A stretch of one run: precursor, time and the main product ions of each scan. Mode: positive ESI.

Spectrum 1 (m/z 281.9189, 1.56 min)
        mz    Abund %
=====================
    77.046         14
    91.061         15
   168.927         10
   202.071          9
   203.942         26
   227.865          9
   227.886          9
   237.886          9
   263.907        100
   264.908         11
   265.897         12
   266.902         11
   270.928         10
   281.916         15

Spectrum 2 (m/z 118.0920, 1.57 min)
        mz    Abund %
=====================
    85.993         16
    88.020          5
    90.953          5
    91.056          8
    94.995         12
    97.003          9
   100.122          6
   104.003        100
   113.005          8
   118.092         38

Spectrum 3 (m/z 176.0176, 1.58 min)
        mz    Abund %
=====================
    79.004         17
    84.967        100
    88.028         19
    88.959         22
    90.955         13
    97.014         46
   120.987         19
   128.959         18
   138.955         20
   152.959         30
   153.963         27
   155.093         13
   156.973         54
   158.975         26

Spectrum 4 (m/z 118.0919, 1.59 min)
        mz    Abund %
=====================
    77.043          5
    81.986          5
    90.959          5
    91.057          8
    94.997         16
    95.106          7
    96.013          5
    97.003          6
    98.010          5
   100.117          4
   104.002        100
   113.007          7
   115.051          5
   118.094         15

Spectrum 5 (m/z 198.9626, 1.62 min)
        mz    Abund %
=====================
    84.966         34
   125.962         12
   131.976         11
   140.964         11
   142.001         10
   150.981         11
   152.953         13
   156.973         28
   158.975         13
   170.967         20
   174.978        100
   176.984         53
   192.985         14
   194.992         14

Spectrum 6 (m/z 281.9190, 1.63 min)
        mz    Abund %
=====================
    83.075          6
   179.028          6
   185.942         12
   203.941         11
   227.882         13
   229.940          7
   230.928          6
   234.957          9
   237.004          7
   245.884          8
   255.892          7
   263.872          8
   263.909        100
   281.918         43

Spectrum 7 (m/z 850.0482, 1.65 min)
        mz    Abund %
=====================
   175.994         15
   233.983          8
   245.935         20
   263.956         10
   299.928         13
   359.962          9
   451.970          6
   543.968         12
   563.966         10
   655.973         12
   675.975         20
   807.997        100
   809.006         12
   810.002          8

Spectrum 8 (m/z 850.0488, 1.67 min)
        mz    Abund %
=====================
   175.994         11
   245.941         17
   247.931          9
   254.971          7
   264.931          6
   299.928          9
   317.945          8
   319.936         12
   359.943          6
   451.964          6
   523.951          7
   675.985         10
   808.001        100
   809.000         14

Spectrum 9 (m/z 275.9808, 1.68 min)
        mz    Abund %
=====================
    84.966         17
   120.989         10
   164.986          7
   169.938          8
   175.028          7
   186.929         10
   188.979          8
   204.946         18
   213.920          9
   221.117          7
   234.920          7
   234.956        100
   235.958         10
   252.965         40

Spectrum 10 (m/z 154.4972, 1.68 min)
        mz    Abund %
=====================
    85.993          7
    88.963          8
    95.015          8
    96.992          8
    99.011         11
   104.002         27
   115.976          7
   117.971          7
   118.945          7
   125.091          7
   133.981         17
   134.992         14
   142.990        100
   144.995          8

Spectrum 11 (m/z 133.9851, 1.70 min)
        mz    Abund %
=====================
    78.982         12
    90.956         14
    91.064         34
    95.024         20
    97.001         29
    97.014         37
   103.982         16
   113.007         13
   115.009         34
   115.973         14
   124.021         12
   124.978         43
   125.003         17
   133.982        100

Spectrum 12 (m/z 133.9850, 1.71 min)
        mz    Abund %
=====================
    76.988         41
    82.071         17
    85.993         18
    87.000          9
    91.061         13
    94.997         12
    97.017         13
   104.002         22
   107.053         12
   112.994         13
   113.010         18
   116.934          8
   125.007          9
   133.984        100

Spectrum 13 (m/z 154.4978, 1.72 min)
        mz    Abund %
=====================
    74.985         13
    78.990          8
    82.072          9
   104.003         19
   110.982         11
   124.989         11
   126.001          9
   132.087          9
   133.963         10
   133.986         41
   134.146          8
   137.043         14
   142.992        100
   152.941          9

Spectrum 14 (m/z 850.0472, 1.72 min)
        mz    Abund %
=====================
   155.986          7
   175.992          5
   183.961          6
   230.930          6
   244.933          7
   245.942         19
   248.920          9
   263.950          6
   266.934          8
   299.930         10
   320.926          7
   675.979         15
   807.999        100
   809.001         13

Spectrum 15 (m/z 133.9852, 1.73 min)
        mz    Abund %
=====================
    79.005         38
    84.967         13
    90.056         16
    90.955         18
    93.023         12
    95.000         14
    96.999         12
   104.003         44
   106.971         19
   113.998         18
   116.985         15
   124.977         33
   125.978         16
   133.984        100

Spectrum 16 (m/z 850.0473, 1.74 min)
        mz    Abund %
=====================
   245.940         16
   247.938          7
   248.914          9
   266.931          7
   299.923          7
   319.936         10
   451.959          8
   543.966         12
   563.970         10
   675.982         13
   693.990          8
   808.006        100
   809.007         20
   850.045          8

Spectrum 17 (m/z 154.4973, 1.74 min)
        mz    Abund %
=====================
    81.024         11
    81.050         17
    95.015         10
    96.024         10
    97.016         27
   104.003         53
   113.005         11
   124.948         12
   133.987         81
   134.946         10
   135.945         13
   136.888         12
   142.990        100
   152.958         32

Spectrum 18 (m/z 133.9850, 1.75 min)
        mz    Abund %
=====================
    75.035         15
    79.005         13
    81.000         10
    90.956         27
    97.014         17
   104.005         27
   105.026         16
   107.017         12
   115.978         27
   116.939         21
   124.961         19
   124.981         50
   125.981         12
   133.986        100

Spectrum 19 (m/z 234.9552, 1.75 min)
        mz    Abund %
=====================
    84.091          9
    84.965          8
    87.031          8
   161.080          8
   167.932         13
   168.927          8
   170.970         15
   185.904          8
   198.934         18
   203.931          8
   204.948         11
   205.942         11
   216.949          9
   234.952        100

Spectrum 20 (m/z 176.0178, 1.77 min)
        mz    Abund %
=====================
    78.995         40
    84.967        100
    88.958         55
    97.014         34
   106.966         18
   106.999         22
   116.937         23
   119.008         21
   120.987         29
   134.953         27
   138.971         19
   152.958         18
   156.975         67
   158.963         18

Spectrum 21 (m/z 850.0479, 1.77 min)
        mz    Abund %
=====================
    95.016          6
   175.991         14
   243.944          5
   245.940         12
   299.926          6
   340.922          5
   360.928          5
   431.951         10
   543.960          9
   563.966         10
   675.977          8
   807.996        100
   809.006         16
   850.048         22

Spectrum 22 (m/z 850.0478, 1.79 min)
        mz    Abund %
=====================
   112.050          7
   175.994         10
   245.942         14
   271.929          8
   292.925          8
   317.944          9
   431.948          9
   523.958          6
   543.963          5
   675.973         13
   693.991          6
   807.999        100
   809.000          7
   850.048          9

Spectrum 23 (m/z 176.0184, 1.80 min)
        mz    Abund %
=====================
    79.004         35
    79.064         10
    84.967        100
    90.952         10
    95.013         11
    97.015         65
   102.977         18
   106.999         22
   108.961          9
   138.959         18
   149.016         10
   156.967         42
   157.965         14
   170.972         22

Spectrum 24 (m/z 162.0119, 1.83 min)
        mz    Abund %
=====================
    74.930         10
    84.968         29
    91.956         11
   102.978         17
   104.002         51
   124.979         10
   133.037         12
   133.985         34
   134.946         22
   134.992         11
   142.969         14
   142.991        100
   143.959         14
   147.023         10

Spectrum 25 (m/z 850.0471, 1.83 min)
        mz    Abund %
=====================
   175.994         13
   230.927          7
   245.942         20
   247.933          9
   319.938          9
   339.944          8
   451.965          8
   563.964         11
   655.974          7
   675.985         18
   807.905          9
   808.001        100
   809.004         28
   850.054         19

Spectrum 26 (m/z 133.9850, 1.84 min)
        mz    Abund %
=====================
    79.063          9
    87.108          6
    97.004         27
    98.003          8
   103.019          6
   104.003         35
   104.998          6
   106.967          6
   111.021          5
   115.066          8
   115.976          6
   118.870          8
   124.977         13
   133.986        100

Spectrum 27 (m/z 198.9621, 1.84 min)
        mz    Abund %
=====================
    84.967         42
    97.014         10
   102.978         19
   103.014         10
   152.955         12
   153.960         10
   156.970         20
   158.981         16
   170.968         15
   174.980        100
   176.985         38
   188.977         54
   192.992         14
   194.995         35

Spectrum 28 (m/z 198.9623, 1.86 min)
        mz    Abund %
=====================
    79.005         15
    84.966         86
   102.978         21
   106.998         12
   152.957         16
   156.969         28
   170.967         32
   174.982        100
   175.975         15
   176.985         68
   188.983         47
   190.961         16
   192.991         25
   194.995         55

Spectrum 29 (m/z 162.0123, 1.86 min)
        mz    Abund %
=====================
    84.970         28
    96.985          9
   102.981         13
   103.999         18
   108.014         11
   116.977         10
   117.065          9
   123.003         10
   131.010         15
   132.989         11
   133.986         56
   134.949         12
   136.959         13
   142.991        100

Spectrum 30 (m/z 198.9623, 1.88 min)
        mz    Abund %
=====================
    84.966         40
    90.955          9
    92.994          8
   125.963          9
   140.969          8
   156.977         24
   170.969         10
   174.978        100
   175.976         14
   176.017          8
   176.984         14
   188.980         42
   192.987         30
   194.994         13

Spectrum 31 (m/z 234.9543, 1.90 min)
        mz    Abund %
=====================
    86.106         10
   107.956          7
   120.087          8
   168.930         12
   186.935          8
   194.954          9
   198.937          9
   203.945          7
   204.947          8
   209.967          7
   213.930          8
   216.943         13
   219.937          8
   234.956        100

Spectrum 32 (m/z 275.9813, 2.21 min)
        mz    Abund %
=====================
    84.968         25
   102.977         10
   150.050          8
   177.028          8
   182.000         10
   183.912         10
   188.977          8
   198.939         10
   216.946         10
   218.981          8
   234.955        100
   252.962         18
   257.976         10
   264.924         13

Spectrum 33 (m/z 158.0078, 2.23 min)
        mz    Abund %
=====================
    76.048          5
    79.002          6
    95.003          5
   100.088          5
   106.967          5
   107.955          6
   113.009          6
   113.971          6
   115.978          6
   125.007         11
   133.987         48
   142.966          8
   142.989        100
   152.958          5

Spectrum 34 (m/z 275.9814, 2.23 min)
        mz    Abund %
=====================
    84.967         10
   102.976         14
   169.936         12
   190.967         12
   198.935         20
   204.957         15
   206.988         12
   220.916          8
   230.937         13
   234.955        100
   245.940          8
   248.944         12
   252.966         51
   264.941          9

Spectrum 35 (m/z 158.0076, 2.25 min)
        mz    Abund %
=====================
    79.004         13
    90.954         12
    97.015         42
   104.002         13
   106.999          5
   113.007          6
   124.981         17
   125.010         22
   133.985         28
   134.946          6
   134.985         13
   142.991        100
   143.985         12
   151.994          7

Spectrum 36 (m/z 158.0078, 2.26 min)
        mz    Abund %
=====================
    79.005         31
    84.054         11
    88.988         10
    95.024          9
    97.012         46
   104.005          9
   106.998         24
   108.962         11
   116.981         10
   124.979         11
   125.007         37
   133.985        100
   142.990         76
   143.991         12

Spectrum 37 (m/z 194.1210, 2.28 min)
        mz    Abund %
=====================
    79.058          6
    84.971          9
   105.010          6
   107.054         61
   132.089          6
   135.050        100
   141.976         12
   148.031          5
   152.958          5
   154.953          6
   172.962          6
   175.009          5
   180.031          5
   194.124         45

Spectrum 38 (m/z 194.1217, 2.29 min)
        mz    Abund %
=====================
    79.061         13
    83.057          6
    84.968          5
    89.049          4
   103.060          5
   107.055         62
   108.061          5
   135.051        100
   172.955          9
   188.969          6
   190.964          4
   194.125          6

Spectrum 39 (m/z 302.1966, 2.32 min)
        mz    Abund %
=====================
    81.077         16
    84.051         11
    84.087        100
    85.093          8
    86.103         17
   102.098         58
   110.078         18
   116.077          8
   120.087         18
   123.123         13
   129.107         17
   187.114          9
   221.063         10
   263.908         17

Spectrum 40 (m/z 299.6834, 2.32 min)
        mz    Abund %
=====================
    83.068         11
    84.051         15
    84.088         63
    86.104         15
    91.063         11
   102.097         24
   110.078         19
   119.039         16
   120.085         15
   129.109         22
   130.092          9
   136.067        100
   137.071         10
   187.114         11

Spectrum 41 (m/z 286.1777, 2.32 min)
        mz    Abund %
=====================
    82.073         11
    84.051         43
    84.088        100
    86.104         28
    91.063         12
    95.069         15
   103.057         12
   110.079         57
   129.107         21
   136.086         12
   140.084         12
   168.017         10
   172.070         10
   263.913         16

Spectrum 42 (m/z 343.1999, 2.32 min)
        mz    Abund %
=====================
    83.066         10
    84.051         33
    84.088        100
    85.091          7
    86.103         33
    95.065          7
   103.060         14
   110.077         55
   115.092          9
   120.086         20
   126.060          7
   129.108         23
   136.081         10
   150.096          7

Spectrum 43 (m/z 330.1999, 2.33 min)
        mz    Abund %
=====================
    82.073          8
    84.052         34
    84.087        100
    86.103         40
    88.045          8
    97.057          8
   110.078         31
   112.092          9
   120.088         14
   129.108         55
   147.119         13
   175.145         11
   185.104         10
   263.908         13

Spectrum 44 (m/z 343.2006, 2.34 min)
        mz    Abund %
=====================
    84.051         46
    84.088        100
    86.103         44
    93.051         11
    98.067         15
   101.076          9
   102.060          8
   110.078         59
   112.094          8
   116.078         12
   120.087         33
   129.106         32
   130.091          9
   240.140          9

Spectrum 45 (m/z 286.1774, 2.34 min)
        mz    Abund %
=====================
    84.050         51
    84.087        100
    86.103         44
    91.062         31
    96.087         15
   110.079         61
   112.091         21
   120.084         29
   129.106         34
   136.082         32
   164.054         18
   214.105         16
   262.951         17
   263.907         35

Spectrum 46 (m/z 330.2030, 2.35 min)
        mz    Abund %
=====================
    83.068         11
    84.052         44
    84.089        100
    85.089         12
    86.103         62
    96.050         12
   102.059         11
   110.077         46
   116.078         27
   120.084         24
   129.107         24
   175.124         12
   217.120         19
   229.160         12

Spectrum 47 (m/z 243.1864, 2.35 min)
        mz    Abund %
=====================
    79.060         20
    81.076         62
    84.050         20
    84.088        100
    86.102         16
    95.067         12
   102.098         88
   105.050         20
   110.077         24
   111.078         16
   123.122         26
   147.083         13
   157.113         20
   228.088         14

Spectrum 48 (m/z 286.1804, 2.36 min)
        mz    Abund %
=====================
    76.933         11
    84.051         21
    84.088        100
    86.104         58
    88.046         16
    97.080         16
   103.061         35
   105.076         14
   120.085         43
   129.105         18
   130.094         12
   159.092         13
   185.065         15
   210.065         11

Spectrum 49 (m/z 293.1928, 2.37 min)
        mz    Abund %
=====================
    81.078         31
    84.051         27
    84.088        100
    86.104         21
    95.068         17
   102.095         13
   103.059         15
   110.079         39
   120.087         53
   123.122         13
   129.109         28
   136.081         18
   145.055         11
   202.115         13

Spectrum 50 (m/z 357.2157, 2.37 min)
        mz    Abund %
=====================
    81.078         13
    83.067         28
    84.053         45
    84.088        100
    86.103         76
    95.067         21
   102.096         19
   110.077         53
   112.093         18
   115.093         18
   120.087         29
   129.107         20
   183.154         14
   196.119         15

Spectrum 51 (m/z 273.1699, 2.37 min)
        mz    Abund %
=====================
    84.089        100
    84.967         23
    86.103         40
    91.059         15
    97.039         17
   118.072         16
   120.086         25
   123.085         15
   129.109         31
   130.092         20
   134.103         14
   159.097         20
   186.120         14
   234.956         31

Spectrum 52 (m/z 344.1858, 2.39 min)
        mz    Abund %
=====================
    83.069         12
    84.052         43
    84.088        100
    86.103         73
    95.067         29
    96.089         15
   103.062         24
   110.078         41
   120.085         37
   121.089         14
   127.097         19
   129.107         20
   130.111         13
   141.107         13

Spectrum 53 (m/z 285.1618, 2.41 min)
        mz    Abund %
=====================
    83.067         27
    84.089        100
    86.103         38
   110.078         93
   115.055         17
   120.084         26
   122.073         12
   130.069         23
   130.095         16
   171.088         14
   178.135         13
   188.019         13
   190.077         15
   195.125         13

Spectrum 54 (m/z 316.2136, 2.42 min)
        mz    Abund %
=====================
    79.062         15
    81.077         66
    84.052         41
    84.088         58
    86.103         24
    95.067         15
    95.092         15
   102.098        100
   110.079         37
   115.045         21
   123.122         28
   125.005         12
   129.108         17
   316.215         26

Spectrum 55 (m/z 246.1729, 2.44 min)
        mz    Abund %
=====================
    82.069          7
    84.089         26
    85.035        100
   105.048          6
   110.107          6
   120.984          6
   124.093          6
   131.986          6
   140.009          6
   152.982          6
   162.951          6
   173.103          6
   187.102          7
   246.173         23

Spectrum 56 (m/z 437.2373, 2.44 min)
        mz    Abund %
=====================
    84.051         19
    84.088         43
    86.104         25
    91.060          8
    99.061          5
   102.062         13
   110.077         19
   120.087         23
   127.037          6
   127.094         13
   129.108         27
   185.095          6
   256.050          5
   437.237        100

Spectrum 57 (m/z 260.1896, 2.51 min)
        mz    Abund %
=====================
    79.056          9
    84.088          8
    85.036        100
    91.061         15
    95.094         10
   112.094          9
   119.052          8
   120.087          9
   125.992          9
   147.005          8
   159.023          7
   163.022          7
   252.980          7
   260.192         11

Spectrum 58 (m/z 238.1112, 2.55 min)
        mz    Abund %
=====================
    91.066         10
   103.061         10
   105.967          7
   117.071          8
   119.081          7
   120.087        100
   124.968         10
   136.027          9
   169.934          7
   194.942          7
   203.940         15
   204.946         11
   204.986          7
   213.929         23

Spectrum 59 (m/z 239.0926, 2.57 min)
        mz    Abund %
=====================
    79.062         21
    81.076         16
    84.088         11
    98.131         14
   103.060         10
   106.047         12
   109.072         11
   114.044         10
   120.049         12
   120.087        100
   162.058         15
   204.952         25
   214.932         13
   234.087         14

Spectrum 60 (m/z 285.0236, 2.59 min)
        mz    Abund %
=====================
    80.057          6
    92.057        100
    93.059          7
   108.050         67
   110.066         14
   120.061          5
   130.023          7
   156.017         33
   285.022          6

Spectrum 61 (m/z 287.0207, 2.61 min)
        mz    Abund %
=====================
    80.057         15
    85.036          8
    92.056        100
   108.051         58
   109.054          8
   110.066         23
   130.024          5
   156.017          8

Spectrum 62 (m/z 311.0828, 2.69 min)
        mz    Abund %
=====================
    92.056         77
   108.050         54
   110.041          8
   110.065         13
   111.025          7
   141.060         16
   154.067         18
   155.073          8
   156.015         24
   156.081        100
   173.061          7
   218.027          7
   245.106         11
   311.083         43

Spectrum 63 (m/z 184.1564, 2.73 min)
        mz    Abund %
=====================
    81.077         18
    83.096         16
    83.958         15
    85.072        100
    94.006         24
    98.982         19
   101.089         15
   113.972         19
   116.977         34
   127.010         21
   156.143         99
   158.020         17
   168.133         15
   184.154         69

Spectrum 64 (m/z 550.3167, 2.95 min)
        mz    Abund %
=====================
    86.104         61
    87.106          5
    88.048          6
   115.969          5
   121.071          5
   125.006         32
   129.107          6
   143.016          5
   145.061          5
   184.077        100
   185.077          7
   258.112          5
   519.200          6
   550.315         24

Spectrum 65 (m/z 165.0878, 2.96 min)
        mz    Abund %
=====================
    77.007         13
    82.070          8
    84.966        100
    94.069         11
    95.016         62
   100.026         11
   102.025         12
   102.977         22
   104.022          9
   110.068         11
   117.042          9
   120.090         11
   133.960         11
   150.068          8

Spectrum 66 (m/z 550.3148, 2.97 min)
        mz    Abund %
=====================
    84.089          8
    86.104         40
    93.080          6
    98.987          8
   104.113         53
   117.004          6
   117.964          7
   121.112          7
   125.007         43
   133.979          7
   184.078        100
   185.085         19
   247.003          6
   550.309         25

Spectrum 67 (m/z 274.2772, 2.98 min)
        mz    Abund %
=====================
    88.084         29
    98.994          8
   102.098          5
   104.074          5
   104.115          8
   115.969          6
   157.013         10
   169.960          6
   178.128          5
   190.955          8
   198.930          6
   212.149          7
   256.264         12
   274.276        100

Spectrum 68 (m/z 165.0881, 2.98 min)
        mz    Abund %
=====================
    84.966        100
    91.063          9
    95.016         40
   100.028          9
   102.024         13
   103.013         13
   103.062         17
   106.069         10
   110.076         17
   115.052         10
   116.044         18
   120.990         13
   134.983         14
   153.995         13

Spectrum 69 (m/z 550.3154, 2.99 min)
        mz    Abund %
=====================
    79.063         12
    86.103         59
    87.105          9
    93.080         12
    95.093          9
   104.112         35
   112.078          9
   115.968         12
   125.004         58
   184.078        100
   246.921         10
   247.941          9
   274.890          8
   536.251          9

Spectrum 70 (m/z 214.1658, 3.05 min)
        mz    Abund %
=====================
    77.014         10
    79.029        100
    79.067          8
    84.967         27
    95.022         15
   102.979         16
   111.055         12
   112.926          9
   115.067         11
   117.076          8
   125.995          9
   157.001          9
   173.144         11
   208.935          9

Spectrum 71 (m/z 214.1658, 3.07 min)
        mz    Abund %
=====================
    75.032         22
    77.055         12
    79.028        100
    84.967         66
    93.043         13
    97.039         19
   113.032         11
   117.081         16
   124.125          8
   125.989         14
   153.027          8
   183.002          8
   188.990         11
   191.159         14

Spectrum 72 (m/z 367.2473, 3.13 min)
        mz    Abund %
=====================
    85.034         21
    85.066         15
    85.093         19
    91.061         22
    95.093         20
   131.088         20
   161.103         20
   172.017         29
   172.132         17
   216.984         37
   223.034         28
   234.989         16
   357.885         15
   367.251        100

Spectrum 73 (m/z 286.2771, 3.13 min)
        mz    Abund %
=====================
    79.062         65
    81.077         22
    82.072         49
    83.092         29
    91.061         52
    95.093         31
   104.115         61
   105.051         50
   154.946         39
   190.965         37
   238.260         24
   250.253         39
   268.266        100
   269.272         35

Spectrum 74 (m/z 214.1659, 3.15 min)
        mz    Abund %
=====================
    75.034         18
    77.013         18
    79.028        100
    84.966         46
   102.976         14
   109.027         12
   111.069         11
   133.000         10
   155.132         18
   173.141         30
   176.105         12
   189.053         10
   191.022         11
   194.110         12

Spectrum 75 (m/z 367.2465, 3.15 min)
        mz    Abund %
=====================
    79.020         14
    79.059         24
    81.077         11
    85.035        100
    93.079         13
   129.079         12
   141.979         11
   167.094         11
   172.021         15
   172.091         12
   216.978         14
   265.127         12
   267.163         11
   367.248         46

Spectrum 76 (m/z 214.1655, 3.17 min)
        mz    Abund %
=====================
    77.013         18
    79.029        100
    84.968         32
   102.975          8
   117.078         13
   120.982          9
   129.052         13
   131.036         11
   142.033          7
   145.080          8
   146.998         10
   167.002          8
   203.119          8
   211.045          8

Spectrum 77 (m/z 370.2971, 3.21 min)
        mz    Abund %
=====================
    81.077         14
    83.055         12
    84.088         14
    85.035        100
    85.911         12
    99.103         10
   101.067         13
   119.091         18
   172.955         14
   194.114         12
   209.004         14
   269.036         11
   269.177         11
   288.911         17

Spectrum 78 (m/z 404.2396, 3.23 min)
        mz    Abund %
=====================
   208.148         32
   209.132         46
   218.135         29
   275.179         33
   292.207         16
   293.187         17
   302.191         26
   365.120         33
   366.130         24
   366.167         19
   376.260        100
   377.261         29
   395.228         20
   401.252         17

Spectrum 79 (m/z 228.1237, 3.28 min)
        mz    Abund %
=====================
   158.053         27
   161.040         10
   176.061         21
   177.068          9
   183.093         19
   192.095         11
   194.075         87
   195.085          9
   196.765         12
   205.822         11
   208.121          8
   209.104         15
   217.062         11
   217.119        100

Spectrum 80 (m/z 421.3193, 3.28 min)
        mz    Abund %
=====================
    86.104          9
   125.077         10
   208.154          8
   209.131         11
   218.133         11
   219.112          5
   275.176          9
   292.205         19
   293.194         11
   302.186         16
   376.263        100
   377.264         21
   394.271          7
   421.319         18

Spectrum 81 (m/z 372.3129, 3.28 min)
        mz    Abund %
=====================
    84.088          5
    85.036        100
    86.040          4
   125.077          7
   144.106          8
   208.147          8
   209.132          9
   218.129          5
   275.175          8
   292.208          7
   293.187          5
   302.189          7
   372.313         17

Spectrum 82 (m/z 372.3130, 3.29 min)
        mz    Abund %
=====================
    84.087          4
    85.035        100
    86.039          4
   125.078          9
   144.107          7
   208.142          4
   209.133         12
   275.180          5
   292.204          6
   302.187          9
   313.235          5
   372.312         35

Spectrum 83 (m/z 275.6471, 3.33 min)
        mz    Abund %
=====================
    81.076         42
    86.105         82
    91.060         31
    93.077         25
    98.989         27
   104.114         78
   125.007         37
   154.946         29
   172.957         53
   184.078        100
   190.965         81
   198.974         29
   216.982         34
   240.101         42

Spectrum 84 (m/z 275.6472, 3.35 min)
        mz    Abund %
=====================
    79.060         28
    81.078         37
    86.103         84
    93.075         28
   102.097         32
   104.113        100
   105.076         28
   154.946         73
   172.957         51
   184.076         73
   190.966         31
   199.943         27
   214.944         41
   216.984         27

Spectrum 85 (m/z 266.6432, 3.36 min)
        mz    Abund %
=====================
    86.104         58
   104.114        100
   112.996         22
   125.005         35
   131.006         18
   136.936         47
   149.015         21
   154.946         51
   172.957         50
   180.961         15
   184.077         65
   190.967         79
   198.971         26
   216.982         42

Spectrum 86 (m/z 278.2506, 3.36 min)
        mz    Abund %
=====================
    79.062         26
    81.077        100
    86.102         25
    91.060         24
    93.077         27
    95.093         50
   104.113         26
   109.109         20
   121.106         26
   125.003         21
   136.937         40
   154.947         38
   172.956         30
   190.967         28

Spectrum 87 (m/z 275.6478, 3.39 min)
        mz    Abund %
=====================
    79.061         72
    81.078         60
    86.103         33
    93.077         40
    95.091         41
    98.990         40
   104.113         56
   125.003         39
   154.945         30
   172.957         59
   190.966        100
   198.976         26
   216.977         29
   243.217         30

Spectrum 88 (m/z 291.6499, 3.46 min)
        mz    Abund %
=====================
    86.103         63
    91.061         24
   104.114        100
   125.006         47
   131.007         18
   136.937         46
   154.946         50
   172.957         62
   180.962         23
   184.077         96
   190.967         58
   198.972         38
   216.983         48
   228.982         22

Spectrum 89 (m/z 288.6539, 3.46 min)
        mz    Abund %
=====================
    79.064         25
    86.104         61
    98.991         25
   104.114         82
   112.998         19
   125.006         45
   136.937         41
   154.948         39
   172.956         48
   184.078        100
   190.967         56
   198.973         37
   216.982         35
   240.104         17

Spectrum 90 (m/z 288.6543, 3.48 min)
        mz    Abund %
=====================
    86.104         52
    91.061         13
    98.990         21
   104.113        100
   118.926         22
   125.006         46
   136.937         32
   154.945         32
   172.956         36
   180.963         14
   184.078         74
   190.967         74
   198.972         29
   216.982         43

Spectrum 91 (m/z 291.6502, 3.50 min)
        mz    Abund %
=====================
    86.103         67
    91.060         22
   104.113         94
   118.926         22
   125.005         51
   136.938         27
   149.017         24
   154.946         69
   172.955         53
   180.961         20
   184.078         76
   190.966        100
   216.982         55
   228.981         18

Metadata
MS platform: impact
Method: aqueous extract, LC-MS positive
Run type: pooled QC
Data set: Leishmania major ear infection Apr 2017
Keywords: cutaneous leishmaniasis, ear
